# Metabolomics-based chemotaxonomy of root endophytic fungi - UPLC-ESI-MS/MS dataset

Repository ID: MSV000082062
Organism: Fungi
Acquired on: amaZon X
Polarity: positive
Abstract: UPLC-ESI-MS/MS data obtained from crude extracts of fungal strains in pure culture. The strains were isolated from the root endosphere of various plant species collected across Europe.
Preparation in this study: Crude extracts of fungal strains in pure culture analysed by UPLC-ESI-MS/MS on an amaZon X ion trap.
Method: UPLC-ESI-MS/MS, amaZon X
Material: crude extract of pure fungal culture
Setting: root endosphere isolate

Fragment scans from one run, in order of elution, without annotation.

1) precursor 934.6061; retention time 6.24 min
(916.229; 46);
(915.350; 49);
(914.096; 26);
(902.116; 31);
(795.709; 29);
(692.091; 39);
(691.180; 25);
(656.145; 28);
(654.737; 24);
(652.022; 24);
(629.867; 34);
(611.192; 41);
(610.185; 100);
(564.991; 25);
(515.053; 24);
(510.867; 29);
(497.318; 28);
(331.896; 42)

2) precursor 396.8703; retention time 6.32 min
(386.179; 11);
(381.118; 100);
(380.115; 15);
(377.847; 22);
(377.080; 24);
(367.237; 11);
(354.061; 8);
(353.186; 28);
(335.053; 11);
(334.010; 9);
(325.079; 12);
(324.171; 18);
(311.804; 17);
(274.209; 9);
(216.944; 10);
(149.113; 9);
(145.020; 18);
(126.131; 22)

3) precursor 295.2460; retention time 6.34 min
(277.040; 100);
(275.116; 4);
(217.036; 13);
(208.032; 25);
(206.894; 5);
(203.072; 6);
(200.990; 5);
(192.971; 42);
(191.991; 6);
(189.115; 6);
(175.074; 8);
(171.026; 4);
(154.955; 13);
(137.044; 14);
(126.992; 6);
(123.001; 4);
(119.022; 6);
(109.068; 22)

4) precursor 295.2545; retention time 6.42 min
(278.047; 25);
(277.008; 100);
(275.056; 6);
(263.012; 10);
(235.053; 6);
(226.928; 7);
(216.977; 9);
(208.027; 23);
(203.033; 9);
(192.971; 34);
(189.046; 14);
(174.938; 17);
(154.992; 24);
(152.859; 7);
(139.039; 7);
(136.931; 13);
(124.926; 7);
(109.059; 15)

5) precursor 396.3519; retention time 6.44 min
(392.679; 20);
(381.177; 29);
(378.025; 67);
(376.968; 34);
(376.039; 100);
(337.084; 22);
(335.938; 28);
(334.897; 28);
(320.078; 37);
(317.303; 19);
(310.990; 28);
(294.991; 37);
(282.998; 33);
(263.088; 31);
(262.897; 24);
(232.116; 21);
(199.209; 19);
(147.116; 29)

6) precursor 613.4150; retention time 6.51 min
(599.522; 22);
(596.169; 52);
(595.150; 57);
(593.053; 49);
(577.983; 41);
(567.280; 23);
(549.198; 32);
(482.935; 34);
(481.784; 22);
(438.952; 25);
(333.034; 22);
(313.121; 35);
(302.886; 29);
(301.910; 23);
(300.902; 100);
(282.853; 48);
(264.927; 69);
(200.926; 22)

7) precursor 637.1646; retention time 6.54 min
(620.180; 32);
(619.164; 100);
(618.045; 8);
(617.136; 15);
(603.897; 8);
(591.584; 11);
(589.803; 8);
(577.176; 9);
(571.959; 9);
(570.934; 9);
(562.004; 11);
(506.928; 12);
(492.553; 9);
(488.064; 10);
(459.272; 9);
(456.091; 19);
(454.973; 41);
(394.949; 16)

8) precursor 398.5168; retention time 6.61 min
(396.167; 76);
(381.019; 66);
(379.897; 45);
(378.935; 43);
(378.022; 45);
(352.991; 27);
(350.946; 48);
(333.116; 27);
(317.959; 37);
(310.066; 47);
(301.147; 27);
(294.901; 24);
(224.084; 24);
(170.959; 29);
(169.080; 33);
(161.073; 100);
(145.022; 42);
(126.123; 46)

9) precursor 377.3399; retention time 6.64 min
(360.027; 19);
(359.038; 100);
(350.145; 4);
(347.008; 6);
(341.035; 4);
(333.989; 7);
(333.064; 56);
(331.086; 8);
(329.065; 10);
(315.095; 7);
(312.921; 9);
(279.105; 10);
(278.030; 4);
(233.897; 5);
(208.957; 10);
(194.908; 8);
(151.817; 4);
(108.988; 5)

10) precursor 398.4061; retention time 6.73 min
(396.710; 85);
(387.678; 100);
(381.022; 94);
(379.090; 97);
(377.178; 42);
(362.053; 41);
(359.990; 43);
(356.773; 72);
(340.084; 87);
(299.991; 52);
(296.065; 90);
(295.053; 56);
(265.910; 54);
(254.991; 44);
(248.059; 44);
(234.741; 41);
(216.865; 46);
(211.834; 47)

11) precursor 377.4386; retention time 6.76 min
(360.243; 62);
(360.046; 40);
(358.979; 100);
(357.130; 57);
(356.903; 43);
(323.022; 63);
(321.085; 56);
(315.002; 62);
(301.053; 44);
(294.786; 85);
(291.047; 88);
(251.959; 40);
(228.991; 46);
(204.928; 42);
(198.990; 60);
(152.022; 73);
(150.020; 44);
(133.013; 46)

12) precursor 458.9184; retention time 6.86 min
(441.989; 14);
(441.079; 100);
(440.076; 19);
(439.827; 7);
(439.041; 70);
(423.029; 10);
(421.049; 14);
(409.060; 8);
(403.003; 19);
(368.928; 5);
(320.959; 7);
(306.941; 5);
(293.032; 7);
(284.984; 5);
(269.084; 7);
(229.022; 6);
(204.998; 6);
(178.959; 7)

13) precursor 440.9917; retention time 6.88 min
(424.166; 4);
(423.959; 6);
(423.055; 100);
(422.028; 19);
(421.078; 57);
(406.105; 5);
(405.078; 29);
(404.027; 12);
(403.036; 18);
(387.116; 14);
(361.049; 5);
(342.949; 5);
(317.198; 6);
(296.989; 5);
(281.074; 5);
(280.133; 4);
(279.023; 7);
(260.929; 5)

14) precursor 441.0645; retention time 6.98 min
(424.026; 24);
(423.048; 99);
(422.090; 42);
(421.094; 100);
(414.101; 23);
(405.060; 45);
(403.037; 23);
(386.967; 16);
(340.956; 18);
(334.959; 15);
(309.035; 25);
(307.065; 16);
(292.975; 21);
(283.038; 20);
(266.954; 14);
(261.054; 16);
(249.109; 14);
(194.984; 17)

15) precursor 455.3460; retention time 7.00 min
(437.908; 78);
(436.984; 94);
(436.091; 51);
(435.678; 33);
(435.117; 100);
(424.995; 26);
(419.005; 53);
(409.173; 85);
(389.019; 28);
(374.710; 25);
(373.093; 50);
(318.874; 42);
(283.117; 37);
(262.941; 25);
(245.011; 35);
(235.109; 62);
(221.987; 26);
(177.010; 26)

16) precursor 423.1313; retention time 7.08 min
(406.102; 13);
(405.929; 15);
(405.077; 100);
(404.429; 8);
(404.110; 8);
(403.088; 30);
(388.010; 7);
(387.038; 8);
(377.112; 9);
(335.002; 23);
(332.970; 11);
(323.141; 8);
(321.013; 14);
(304.970; 9);
(303.038; 12);
(293.012; 6);
(280.940; 9);
(256.944; 11)

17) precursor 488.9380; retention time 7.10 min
(472.170; 30);
(471.012; 24);
(470.092; 53);
(469.075; 100);
(464.428; 14);
(453.129; 31);
(441.140; 13);
(440.834; 15);
(435.176; 21);
(426.998; 16);
(425.125; 26);
(409.028; 27);
(401.991; 15);
(370.933; 14);
(331.015; 15);
(291.058; 14);
(228.959; 13);
(207.000; 17)

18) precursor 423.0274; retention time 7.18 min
(406.120; 36);
(405.941; 46);
(405.088; 93);
(404.055; 36);
(403.218; 22);
(403.021; 100);
(393.239; 24);
(385.117; 21);
(381.123; 25);
(364.998; 25);
(335.087; 28);
(332.960; 25);
(317.005; 26);
(296.928; 19);
(282.010; 19);
(265.048; 23);
(241.040; 25);
(239.015; 18)

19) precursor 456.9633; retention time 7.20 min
(439.039; 93);
(437.842; 13);
(437.092; 100);
(422.033; 13);
(421.072; 44);
(419.074; 40);
(403.244; 14);
(395.018; 17);
(394.096; 17);
(324.960; 18);
(321.004; 13);
(311.021; 15);
(276.947; 17);
(265.044; 24);
(238.991; 18);
(199.007; 15);
(165.049; 13);
(161.005; 18)

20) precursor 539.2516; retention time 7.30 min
(522.226; 21);
(521.110; 34);
(520.307; 38);
(519.211; 29);
(519.055; 100);
(502.034; 27);
(492.996; 25);
(492.000; 23);
(479.926; 20);
(475.928; 22);
(465.022; 20);
(464.072; 28);
(448.866; 29);
(436.866; 40);
(410.991; 35);
(370.961; 21);
(341.011; 23);
(340.819; 29)

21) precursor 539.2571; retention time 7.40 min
(525.557; 17);
(522.066; 25);
(521.069; 38);
(520.149; 50);
(519.127; 100);
(518.559; 14);
(518.337; 12);
(504.251; 14);
(503.186; 32);
(493.053; 18);
(491.931; 12);
(478.022; 20);
(463.084; 14);
(425.897; 13);
(417.897; 13);
(415.831; 13);
(375.993; 12);
(282.991; 15)

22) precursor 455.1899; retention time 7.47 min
(438.072; 20);
(437.068; 94);
(436.038; 13);
(435.113; 45);
(419.078; 24);
(417.039; 19);
(388.056; 41);
(385.176; 12);
(375.123; 12);
(370.071; 100);
(354.335; 13);
(353.020; 24);
(352.071; 27);
(344.101; 46);
(337.016; 14);
(326.030; 17);
(279.043; 14);
(177.096; 14)

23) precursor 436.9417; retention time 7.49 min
(420.040; 40);
(419.076; 100);
(418.035; 20);
(417.075; 64);
(406.997; 11);
(401.082; 10);
(400.006; 15);
(399.066; 17);
(391.081; 15);
(343.009; 21);
(321.030; 13);
(319.028; 10);
(291.084; 18);
(231.026; 12);
(189.003; 14);
(187.053; 13);
(180.866; 10);
(174.003; 15)

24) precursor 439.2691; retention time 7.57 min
(422.112; 28);
(421.049; 100);
(419.974; 11);
(419.054; 37);
(403.053; 42);
(401.004; 13);
(393.043; 14);
(380.928; 13);
(380.041; 18);
(355.085; 15);
(285.011; 53);
(284.028; 20);
(283.139; 18);
(274.996; 15);
(267.016; 62);
(264.974; 19);
(262.987; 11);
(240.992; 11)

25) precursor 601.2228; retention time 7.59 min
(583.317; 15);
(583.098; 16);
(582.203; 31);
(581.136; 42);
(579.612; 16);
(573.288; 13);
(570.334; 18);
(563.057; 17);
(558.217; 20);
(553.004; 13);
(515.016; 17);
(439.071; 100);
(429.113; 17);
(421.138; 62);
(306.053; 20);
(270.059; 19);
(267.028; 100);
(202.897; 19)

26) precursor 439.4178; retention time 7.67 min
(422.089; 21);
(421.702; 9);
(421.068; 100);
(419.944; 12);
(419.004; 37);
(412.030; 9);
(411.083; 14);
(403.048; 16);
(391.904; 10);
(364.689; 9);
(354.966; 11);
(340.189; 9);
(339.068; 17);
(323.051; 11);
(317.897; 11);
(313.042; 10);
(285.002; 11);
(267.002; 9)

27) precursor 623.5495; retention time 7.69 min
(605.010; 45);
(603.800; 46);
(603.201; 57);
(585.135; 100);
(576.433; 41);
(575.952; 69);
(544.932; 39);
(534.419; 42);
(534.053; 41);
(510.174; 41);
(489.990; 48);
(477.022; 56);
(464.175; 54);
(461.035; 46);
(436.982; 65);
(426.209; 41);
(409.053; 41);
(349.803; 47)

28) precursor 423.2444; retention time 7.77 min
(406.010; 32);
(405.107; 100);
(403.960; 20);
(403.043; 22);
(388.033; 23);
(377.018; 15);
(366.936; 14);
(359.936; 15);
(351.062; 22);
(350.038; 17);
(325.067; 24);
(308.905; 31);
(282.984; 21);
(280.935; 15);
(265.165; 16);
(248.940; 21);
(247.022; 16);
(215.077; 16)

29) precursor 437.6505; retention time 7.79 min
(421.146; 36);
(419.009; 100);
(410.180; 18);
(404.043; 21);
(400.975; 36);
(400.151; 18);
(392.971; 19);
(391.139; 40);
(374.000; 17);
(363.028; 25);
(359.874; 18);
(338.936; 40);
(321.926; 18);
(321.018; 35);
(309.103; 16);
(302.960; 42);
(206.987; 20);
(165.984; 16)

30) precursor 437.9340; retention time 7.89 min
(421.086; 100);
(419.073; 22);
(403.083; 33);
(391.051; 11);
(385.116; 11);
(368.982; 23);
(355.005; 25);
(351.055; 12);
(341.045; 8);
(327.054; 9);
(324.940; 8);
(309.094; 16);
(296.985; 12);
(269.017; 11);
(267.005; 10);
(242.968; 9);
(241.020; 10);
(228.981; 8)

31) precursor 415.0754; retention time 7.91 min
(398.196; 19);
(397.982; 20);
(397.068; 12);
(396.840; 23);
(396.145; 27);
(395.000; 32);
(360.991; 10);
(342.004; 13);
(294.951; 26);
(285.111; 15);
(278.944; 13);
(276.911; 13);
(258.897; 14);
(246.899; 18);
(181.022; 9);
(133.006; 28);
(120.042; 9);
(119.038; 100)

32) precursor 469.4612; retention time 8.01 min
(452.202; 11);
(451.177; 69);
(449.193; 15);
(372.064; 16);
(371.090; 100);
(354.094; 14);
(353.042; 22);
(313.075; 14);
(271.019; 10);
(242.979; 30);
(229.008; 9);
(228.058; 17);
(214.960; 11);
(213.104; 9);
(203.991; 17);
(203.002; 77);
(184.982; 16);
(173.968; 11)

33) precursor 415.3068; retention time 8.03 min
(397.987; 3);
(397.004; 14);
(295.955; 1);
(294.921; 22);
(278.954; 4);
(276.935; 11);
(259.008; 4);
(250.944; 2);
(246.897; 7);
(151.006; 3);
(145.003; 2);
(137.072; 2);
(133.998; 2);
(133.028; 16);
(126.991; 4);
(120.066; 8);
(119.032; 100);
(117.051; 4)

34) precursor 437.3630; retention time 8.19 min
(421.148; 10);
(420.038; 7);
(419.117; 11);
(418.122; 8);
(417.012; 5);
(401.076; 8);
(341.009; 33);
(309.072; 5);
(303.984; 20);
(302.982; 100);
(284.033; 7);
(283.086; 10);
(281.055; 9);
(269.052; 6);
(199.064; 8);
(198.059; 10);
(173.153; 7);
(172.971; 20)

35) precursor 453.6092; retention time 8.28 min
(435.107; 9);
(357.056; 6);
(356.076; 27);
(355.096; 100);
(296.988; 6);
(269.138; 6);
(255.080; 4);
(253.065; 4);
(239.081; 5);
(227.024; 14);
(226.028; 16);
(225.073; 7);
(213.017; 7);
(212.046; 33);
(196.965; 8);
(188.042; 14);
(187.016; 78);
(175.043; 6)

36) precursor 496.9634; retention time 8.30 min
(482.401; 60);
(480.023; 81);
(479.128; 96);
(478.933; 65);
(478.244; 63);
(477.134; 82);
(476.811; 84);
(456.210; 58);
(436.751; 40);
(433.116; 42);
(426.771; 40);
(421.966; 58);
(415.957; 100);
(415.084; 45);
(385.366; 53);
(382.961; 41);
(318.190; 78);
(256.991; 45)

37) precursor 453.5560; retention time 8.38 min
(435.084; 100);
(433.997; 20);
(416.950; 17);
(387.366; 16);
(377.149; 16);
(357.198; 24);
(356.216; 15);
(355.066; 94);
(337.071; 32);
(235.241; 19);
(227.047; 24);
(226.015; 20);
(211.994; 50);
(188.169; 17);
(187.989; 22);
(187.166; 15);
(186.949; 49);
(172.897; 17)

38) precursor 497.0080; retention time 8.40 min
(479.908; 70);
(479.101; 100);
(478.390; 40);
(478.128; 87);
(468.106; 46);
(466.951; 53);
(462.086; 39);
(452.897; 35);
(449.866; 34);
(435.063; 50);
(415.963; 37);
(415.006; 47);
(380.928; 38);
(371.053; 36);
(340.953; 40);
(309.875; 35);
(289.017; 35);
(263.147; 39)

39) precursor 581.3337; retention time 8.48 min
(563.052; 35);
(562.118; 86);
(561.384; 44);
(561.206; 37);
(553.430; 49);
(546.056; 38);
(545.143; 47);
(541.094; 46);
(536.191; 35);
(533.116; 37);
(518.985; 53);
(514.084; 36);
(471.220; 34);
(436.742; 55);
(374.981; 100);
(360.678; 36);
(323.201; 33);
(214.959; 32)

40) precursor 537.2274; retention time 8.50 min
(520.930; 57);
(519.096; 99);
(518.166; 56);
(517.076; 99);
(496.022; 39);
(474.199; 43);
(472.924; 39);
(463.373; 36);
(453.928; 43);
(415.019; 39);
(401.755; 61);
(384.116; 57);
(367.336; 35);
(356.147; 38);
(330.901; 100);
(260.927; 66);
(226.834; 40);
(176.928; 41)

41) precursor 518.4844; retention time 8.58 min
(501.163; 27);
(500.155; 85);
(499.732; 3);
(499.148; 8);
(498.109; 3);
(481.127; 3);
(480.857; 3);
(471.084; 2);
(470.877; 6);
(458.710; 3);
(456.181; 2);
(440.233; 3);
(373.928; 3);
(357.115; 2);
(199.147; 2);
(188.897; 3);
(184.978; 4);
(183.961; 100)

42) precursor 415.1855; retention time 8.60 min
(397.174; 10);
(396.935; 27);
(395.104; 12);
(294.940; 44);
(279.069; 12);
(276.879; 16);
(272.952; 10);
(270.947; 12);
(268.836; 9);
(260.147; 12);
(251.068; 14);
(230.244; 12);
(228.093; 12);
(226.996; 9);
(137.149; 10);
(120.041; 14);
(119.062; 100);
(116.996; 9)

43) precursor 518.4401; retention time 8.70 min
(509.160; 4);
(501.221; 37);
(500.150; 100);
(499.759; 4);
(499.123; 3);
(498.866; 2);
(498.146; 3);
(481.188; 3);
(480.181; 4);
(418.025; 3);
(416.896; 2);
(370.101; 2);
(359.178; 2);
(335.024; 3);
(274.866; 3);
(264.927; 2);
(184.960; 3);
(183.964; 39)

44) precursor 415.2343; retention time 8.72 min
(398.144; 12);
(397.135; 18);
(396.038; 29);
(372.021; 12);
(369.146; 17);
(339.084; 20);
(294.968; 49);
(279.929; 17);
(278.981; 17);
(271.021; 13);
(262.991; 13);
(252.999; 13);
(246.878; 16);
(150.948; 14);
(133.050; 32);
(119.102; 16);
(119.014; 100);
(115.001; 21)

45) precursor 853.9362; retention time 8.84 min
(837.568; 15);
(808.279; 12);
(791.236; 14);
(789.996; 11);
(731.245; 30);
(730.333; 40);
(713.221; 13);
(704.366; 12);
(637.225; 13);
(619.166; 99);
(618.154; 11);
(617.111; 35);
(615.044; 49);
(464.991; 24);
(454.963; 17);
(437.989; 17);
(437.001; 100);
(306.919; 24)

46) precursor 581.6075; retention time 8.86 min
(567.141; 53);
(563.240; 100);
(562.965; 54);
(562.035; 84);
(561.072; 53);
(545.078; 89);
(512.149; 61);
(467.303; 52);
(424.871; 76);
(401.889; 81);
(392.984; 63);
(385.075; 55);
(378.084; 61);
(375.180; 74);
(353.055; 53);
(337.068; 56);
(321.368; 70);
(304.815; 60)

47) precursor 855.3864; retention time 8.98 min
(732.235; 10);
(731.242; 44);
(730.277; 40);
(729.275; 4);
(713.292; 4);
(687.178; 6);
(673.156; 10);
(660.117; 6);
(659.140; 11);
(620.165; 32);
(619.218; 100);
(601.155; 8);
(577.154; 4);
(409.037; 5);
(400.962; 17);
(352.984; 14);
(290.949; 8);
(288.965; 9)

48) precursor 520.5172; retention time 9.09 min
(503.181; 22);
(502.208; 95);
(500.286; 1);
(500.041; 2);
(482.993; 2);
(474.147; 1);
(446.084; 1);
(374.086; 1);
(311.022; 1);
(265.084; 1);
(184.943; 4);
(183.977; 100)

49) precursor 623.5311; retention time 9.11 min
(605.226; 6);
(604.216; 12);
(586.128; 8);
(570.124; 10);
(569.110; 77);
(552.150; 23);
(551.153; 98);
(497.090; 6);
(495.075; 69);
(478.178; 8);
(477.099; 19);
(441.045; 33);
(426.053; 6);
(424.072; 14);
(422.990; 100);
(369.963; 14);
(368.956; 51);
(276.981; 7)

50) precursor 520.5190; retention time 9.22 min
(503.226; 27);
(502.217; 100);
(183.966; 30)

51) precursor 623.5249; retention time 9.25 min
(621.371; 100);
(604.171; 20);
(603.948; 50);
(603.419; 21);
(603.232; 47);
(569.078; 26);
(562.334; 18);
(559.205; 21);
(524.228; 24);
(523.197; 59);
(477.048; 22);
(423.926; 30);
(423.063; 52);
(409.041; 18);
(408.161; 18);
(395.057; 19);
(383.864; 22);
(368.918; 19)

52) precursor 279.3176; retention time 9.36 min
(263.941; 11);
(208.989; 27);
(207.989; 100);
(205.064; 13);
(190.970; 14);
(180.924; 10);
(176.981; 12);
(173.073; 14);
(168.968; 20);
(163.046; 15);
(159.035; 18);
(148.978; 21);
(147.092; 9);
(145.102; 12);
(135.084; 39);
(131.016; 9);
(121.081; 22);
(109.048; 14)

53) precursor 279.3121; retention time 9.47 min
(209.118; 34);
(208.029; 100);
(206.991; 32);
(202.964; 31);
(190.979; 43);
(169.050; 62);
(167.992; 22);
(167.003; 30);
(163.011; 29);
(159.020; 54);
(153.053; 20);
(149.052; 33);
(139.027; 29);
(136.879; 21);
(135.016; 43);
(121.086; 43);
(119.114; 29);
(107.093; 51)

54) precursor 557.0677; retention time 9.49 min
(540.283; 29);
(539.178; 53);
(538.159; 100);
(537.124; 55);
(533.910; 31);
(532.163; 28);
(531.303; 24);
(522.171; 40);
(521.203; 22);
(512.141; 28);
(510.113; 26);
(499.557; 20);
(494.192; 28);
(468.994; 39);
(443.057; 20);
(369.991; 29);
(314.144; 22);
(279.051; 94)

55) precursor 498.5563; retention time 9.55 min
(482.219; 1);
(481.209; 31);
(480.214; 100);
(478.202; 1);
(236.014; 11);
(144.029; 1)

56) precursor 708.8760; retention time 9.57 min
(692.546; 3);
(692.382; 14);
(692.036; 5);
(691.324; 100);
(690.908; 6);
(690.369; 3);
(688.975; 3);
(603.304; 8);
(579.272; 8);
(578.924; 4);
(434.960; 2);
(353.041; 5);
(321.094; 8);
(320.794; 6);
(309.071; 3);
(299.079; 4);
(277.059; 13);
(233.089; 3)

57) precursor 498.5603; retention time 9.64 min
(482.206; 1);
(481.200; 31);
(480.210; 100);
(479.752; 1);
(479.235; 8);
(478.228; 19);
(426.835; 1);
(236.021; 5);
(183.985; 4)

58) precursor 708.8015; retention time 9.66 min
(707.298; 6);
(706.379; 54);
(692.594; 5);
(692.271; 19);
(691.358; 100);
(690.381; 6);
(689.332; 9);
(688.303; 8);
(603.271; 5);
(565.496; 5);
(457.019; 6);
(412.019; 5);
(352.965; 6);
(320.961; 8);
(299.915; 5);
(277.077; 16);
(272.922; 5);
(235.988; 5)

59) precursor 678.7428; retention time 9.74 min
(662.305; 22);
(661.280; 100);
(660.304; 19);
(658.161; 17);
(648.238; 24);
(558.226; 20);
(550.230; 23);
(549.057; 20);
(440.994; 16);
(383.092; 21);
(329.999; 18);
(322.896; 24);
(321.156; 24);
(278.870; 36);
(277.047; 53);
(234.959; 29);
(233.002; 28);
(208.952; 17)

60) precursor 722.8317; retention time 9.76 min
(705.407; 78);
(704.385; 100);
(704.079; 53);
(703.433; 69);
(702.966; 44);
(687.242; 54);
(686.086; 41);
(676.178; 41);
(674.313; 45);
(633.428; 36);
(632.035; 38);
(593.173; 36);
(513.012; 58);
(460.924; 35);
(442.868; 38);
(359.136; 53);
(323.042; 58);
(235.020; 35)

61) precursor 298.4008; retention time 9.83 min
(285.085; 16);
(282.178; 76);
(281.053; 33);
(279.114; 13);
(278.032; 31);
(270.222; 100);
(270.023; 44);
(261.147; 39);
(255.145; 13);
(245.079; 6);
(227.079; 6);
(221.959; 37);
(172.209; 17);
(110.084; 31)

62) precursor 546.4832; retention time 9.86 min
(530.073; 23);
(529.183; 52);
(528.113; 23);
(527.196; 57);
(526.248; 16);
(486.106; 24);
(456.147; 16);
(424.241; 24);
(418.030; 20);
(417.022; 100);
(413.044; 16);
(321.168; 16);
(314.084; 18);
(285.047; 16);
(281.014; 15);
(277.040; 17);
(263.084; 19);
(261.071; 17)

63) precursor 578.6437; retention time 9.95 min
(567.305; 7);
(561.294; 12);
(560.291; 18);
(559.225; 44);
(558.158; 10);
(544.965; 7);
(530.168; 7);
(498.023; 9);
(447.269; 11);
(404.996; 19);
(370.147; 11);
(313.835; 8);
(301.017; 100);
(300.128; 25);
(283.129; 6);
(282.240; 10);
(277.065; 13);
(275.027; 7)

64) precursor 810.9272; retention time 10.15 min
(794.458; 26);
(793.930; 4);
(793.447; 100);
(749.482; 7);
(705.485; 4);
(667.303; 5);
(573.166; 4);
(485.139; 4);
(425.077; 5);
(396.965; 4);
(361.055; 4);
(353.026; 7);
(334.998; 14);
(317.164; 4);
(309.004; 4);
(299.018; 3);
(291.087; 20);
(247.072; 4)

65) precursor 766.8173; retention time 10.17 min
(750.438; 30);
(749.439; 100);
(748.640; 3);
(706.427; 3);
(705.473; 6);
(662.395; 3);
(661.372; 5);
(623.228; 5);
(529.207; 3);
(353.037; 3);
(343.032; 3);
(335.066; 10);
(317.134; 3);
(309.024; 5);
(292.107; 3);
(291.108; 21);
(265.024; 3);
(247.115; 5)

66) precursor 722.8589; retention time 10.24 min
(706.396; 21);
(705.922; 3);
(705.386; 100);
(704.496; 4);
(661.368; 5);
(617.381; 7);
(579.267; 4);
(441.049; 3);
(353.085; 3);
(336.089; 2);
(334.992; 9);
(308.995; 4);
(299.066; 3);
(291.198; 3);
(291.061; 13);
(247.088; 3);
(220.951; 4);
(218.938; 3)

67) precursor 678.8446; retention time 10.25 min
(662.338; 17);
(661.355; 100);
(618.263; 2);
(617.326; 7);
(573.248; 2);
(573.027; 2);
(535.148; 6);
(397.006; 2);
(353.031; 2);
(336.142; 2);
(335.046; 8);
(308.969; 2);
(299.047; 3);
(296.940; 2);
(291.120; 14);
(279.027; 2);
(247.086; 2);
(235.071; 2)

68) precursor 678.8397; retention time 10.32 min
(662.338; 20);
(661.347; 100);
(660.712; 6);
(618.424; 2);
(617.316; 3);
(573.261; 6);
(536.129; 2);
(535.155; 4);
(353.104; 2);
(335.040; 9);
(299.026; 3);
(292.127; 3);
(291.093; 15);
(282.965; 2);
(265.020; 3);
(255.044; 2);
(247.113; 4);
(220.971; 3)

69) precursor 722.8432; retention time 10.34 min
(706.312; 19);
(705.394; 100);
(704.624; 4);
(661.382; 6);
(617.328; 6);
(616.883; 4);
(580.141; 4);
(579.225; 6);
(573.290; 3);
(361.105; 3);
(334.955; 9);
(317.083; 2);
(299.052; 2);
(292.124; 3);
(291.091; 16);
(254.984; 3);
(234.971; 2);
(221.014; 3)

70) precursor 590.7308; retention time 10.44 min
(574.367; 2);
(574.201; 15);
(573.273; 100);
(572.238; 3);
(530.337; 2);
(529.181; 2);
(485.151; 3);
(448.083; 2);
(447.062; 13);
(378.078; 2);
(359.053; 2);
(334.942; 3);
(292.085; 3);
(291.125; 14);
(255.001; 2);
(234.965; 3);
(220.965; 3);
(177.062; 3)

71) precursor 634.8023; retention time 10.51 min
(618.350; 10);
(617.322; 100);
(616.270; 4);
(615.302; 8);
(614.563; 4);
(614.302; 4);
(593.031; 5);
(589.155; 4);
(573.291; 7);
(529.112; 5);
(523.055; 3);
(520.245; 6);
(504.245; 5);
(491.049; 9);
(334.991; 7);
(292.078; 6);
(291.057; 10);
(264.990; 4)

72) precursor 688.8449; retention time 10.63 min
(677.302; 8);
(672.221; 16);
(671.373; 72);
(670.601; 10);
(669.606; 10);
(669.269; 29);
(668.608; 100);
(668.059; 7);
(643.316; 70);
(642.782; 7);
(642.302; 9);
(583.359; 7);
(551.282; 13);
(503.184; 19);
(397.038; 6);
(387.002; 13);
(385.971; 7);
(301.033; 19)

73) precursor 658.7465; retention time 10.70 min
(641.302; 58);
(640.946; 13);
(640.323; 100);
(639.350; 10);
(638.394; 9);
(610.246; 5);
(585.278; 19);
(584.301; 66);
(568.277; 3);
(567.210; 5);
(566.277; 5);
(565.998; 3);
(511.115; 3);
(459.098; 7);
(374.802; 5);
(361.959; 5);
(337.942; 5);
(281.966; 5)

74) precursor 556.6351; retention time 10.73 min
(541.955; 2);
(540.259; 30);
(539.255; 100);
(538.635; 6);
(536.273; 3);
(513.783; 2);
(495.318; 3);
(451.176; 4);
(397.977; 4);
(372.079; 2);
(371.029; 22);
(309.081; 3);
(300.971; 8);
(283.168; 7);
(265.063; 3);
(257.079; 3);
(220.935; 2);
(177.002; 5)
